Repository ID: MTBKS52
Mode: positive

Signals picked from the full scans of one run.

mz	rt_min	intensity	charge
157.999	6.97	2.7e1	-
102.017	6.97	1.7e1	-
100.508	6.98	1.5e1	-
111.979	6.99	1.9e1	-
111.017	6.99	7.1e1	-
616.285	7.00	3.2e1	-
273.180	7.00	3.1e1	-
652.210	7.01	2.3e1	-
557.159	7.02	6.4e1	-
631.129	7.02	2.7e1	-
112.014	7.06	3.9e1	-
186.952	7.07	3.6e1	-
141.958	7.09	4.5e1	-
130.968	7.10	4.7e1	-
330.069	7.10	4.7e1	-
128.951	7.11	5.5e1	-
186.956	7.11	4.0e1	-
475.336	7.15	2.1e1	-
374.284	7.15	8.0e1	-
301.064	7.16	8.7e1	-
360.270	7.16	7.3e1	-
307.079	7.16	4.9e1	-
133.097	7.16	3.9e1	-
775.278	7.16	1.9e1	-
266.059	7.17	8.7e1	-
159.116	7.17	8.6e1	-
360.276	7.17	8.0e1	-
235.166	7.17	7.8e1	-
506.344	7.17	5.6e1	-
692.346	7.17	4.8e1	-
267.068	7.17	4.7e1	-
239.175	7.17	4.6e1	-
594.278	7.17	4.5e1	-
135.115	7.17	4.1e1	-
695.393	7.17	3.7e1	-
387.145	7.17	3.7e1	-
382.146	7.17	2.2e1	-
125.094	7.17	1.6e1	-
346.257	7.18	4.9e1	-
171.106	7.18	2.5e1	-
107.083	7.18	2.3e1	-
557.164	7.21	8.3e1	-
112.014	7.21	3.1e1	-
157.997	7.23	3.3e1	-
111.983	7.24	2.5e1	-
169.976	7.24	2.0e1	-
616.275	7.27	3.6e1	-
110.016	7.27	2.4e1	-
100.507	7.27	1.6e1	-
186.953	7.28	4.1e1	-
130.005	7.29	1.5e1	-
154.990	7.31	1.8e1	-
209.112	7.31	1.5e1	-
331.084	7.31	2.7e1	-
467.262	7.37	1.7e1	-
158.001	7.39	3.2e1	-
112.014	7.41	3.3e1	-
127.038	7.41	1.8e1	-
186.957	7.42	4.2e1	-
130.006	7.45	1.7e1	-
141.960	7.46	5.1e1	-
157.999	7.48	2.8e1	-
115.964	7.48	1.7e1	-
128.950	7.48	5.1e1	-
154.997	7.48	1.9e1	-
111.983	7.49	1.6e1	-
102.010	7.50	1.6e1	-
158.004	7.51	3.0e1	-
285.062	7.53	5.0e1	-
211.126	7.53	4.0e1	-
112.013	7.53	3.4e1	-
324.085	7.54	3.5e1	-
123.116	7.54	3.4e1	-
287.055	7.54	2.3e1	-
183.135	7.54	2.2e1	-
481.225	7.54	2.1e1	-
525.124	7.57	2.4e1	-
508.360	7.59	8.0e1	-
1098.539	7.59	6.4e1	-
125.099	7.59	2.2e1	-
661.477	7.59	2.2e1	-
121.102	7.59	1.5e1	-
376.302	7.60	8.3e1	1
607.441	7.60	7.7e1	-
135.115	7.60	6.2e1	-
713.392	7.60	5.9e1	-
389.158	7.60	3.9e1	-
589.435	7.60	3.9e1	-
596.288	7.60	3.8e1	-
1100.532	7.60	3.7e1	-
259.206	7.60	3.6e1	-
301.242	7.60	2.8e1	-
386.160	7.60	2.8e1	-
109.099	7.60	1.8e1	-
1109.532	7.60	1.7e1	-
107.088	7.60	1.7e1	-
481.303	7.61	6.8e1	-
167.141	7.61	6.2e1	-
133.101	7.61	5.2e1	-
267.066	7.61	4.9e1	-
171.099	7.61	3.8e1	-
356.051	7.61	1.5e1	-
449.261	7.64	1.5e1	-
165.125	7.64	7.4e1	-
147.115	7.64	5.2e1	-
323.079	7.64	4.9e1	-
115.963	7.64	1.7e1	-
157.999	7.65	2.4e1	-
111.984	7.65	1.9e1	-
269.171	7.66	3.0e1	-
110.020	7.66	2.3e1	-
600.284	7.68	3.3e1	-
598.305	7.70	4.2e1	-
599.308	7.70	3.9e1	-
496.215	7.70	2.0e1	-
601.326	7.70	2.0e1	-
267.107	7.70	5.3e1	-
215.160	7.70	3.9e1	-
1462.681	7.70	3.1e1	-
115.074	7.70	2.7e1	-
754.299	7.70	2.7e1	-
275.079	7.70	1.8e1	-
750.291	7.71	8.7e1	-
237.143	7.71	8.2e1	-
198.156	7.71	7.4e1	-
273.082	7.71	7.2e1	-
105.069	7.71	5.4e1	-
761.286	7.71	3.9e1	-
310.088	7.71	3.5e1	-
137.097	7.71	3.1e1	-
109.100	7.71	2.9e1	-
762.300	7.71	2.3e1	-
534.138	7.71	1.7e1	-
185.158	7.71	1.6e1	-
121.099	7.72	6.5e1	-
123.081	7.72	3.8e1	-
107.085	7.72	3.0e1	-
141.090	7.72	1.9e1	-
273.077	7.73	6.9e1	-
111.983	7.75	2.0e1	-
186.954	7.79	3.8e1	-
115.965	7.79	2.2e1	-
182.977	7.81	1.5e1	-
113.963	7.86	6.0e1	-
110.018	7.86	2.2e1	-
169.972	7.86	1.7e1	-
853.175	7.86	1.7e1	-
130.965	7.88	6.4e1	-
128.952	7.89	5.3e1	-
100.508	7.90	2.2e1	-
186.954	7.92	4.1e1	-
111.980	7.92	2.3e1	-
102.018	7.92	1.5e1	-
524.253	7.92	4.2e1	-
680.258	7.93	6.0e1	-
679.255	7.93	5.2e1	-
603.341	7.93	3.5e1	-
684.258	7.93	3.1e1	-
620.223	7.93	1.9e1	-
139.985	7.93	1.8e1	-
467.275	7.93	1.8e1	-
505.275	7.94	7.2e1	-
682.248	7.95	3.7e1	-
258.229	7.95	3.0e1	-
506.269	7.95	2.6e1	-
616.351	7.95	1.9e1	-
608.300	7.96	5.5e1	-
630.372	7.96	3.5e1	-
1461.714	7.96	2.3e1	-
110.016	7.96	2.3e1	-
445.286	7.96	1.9e1	-
566.296	7.97	4.9e1	-
312.118	7.97	2.5e1	-
231.046	7.97	1.6e1	-
511.265	7.97	3.6e1	-
299.234	7.98	7.4e1	-
636.215	7.98	6.4e1	-
485.274	7.98	5.7e1	-
565.290	7.98	5.3e1	-
169.978	8.02	1.8e1	-
141.958	8.03	4.6e1	-
111.981	8.06	2.7e1	-
100.507	8.06	1.8e1	-
102.014	8.06	1.5e1	-
112.013	8.07	3.7e1	-
301.252	8.08	6.0e1	-
679.255	8.08	2.3e1	-
283.238	8.08	2.1e1	-
602.331	8.08	1.8e1	-
557.153	8.08	1.9e1	-
567.309	8.08	1.7e1	-
112.958	8.10	1.6e1	-
467.269	8.14	1.8e1	-
149.023	8.15	4.7e1	-
112.013	8.19	3.3e1	-
102.014	8.19	1.5e1	-
139.989	8.19	1.7e1	-
128.952	8.20	5.3e1	-
159.966	8.23	1.5e1	-
169.977	8.25	1.9e1	-
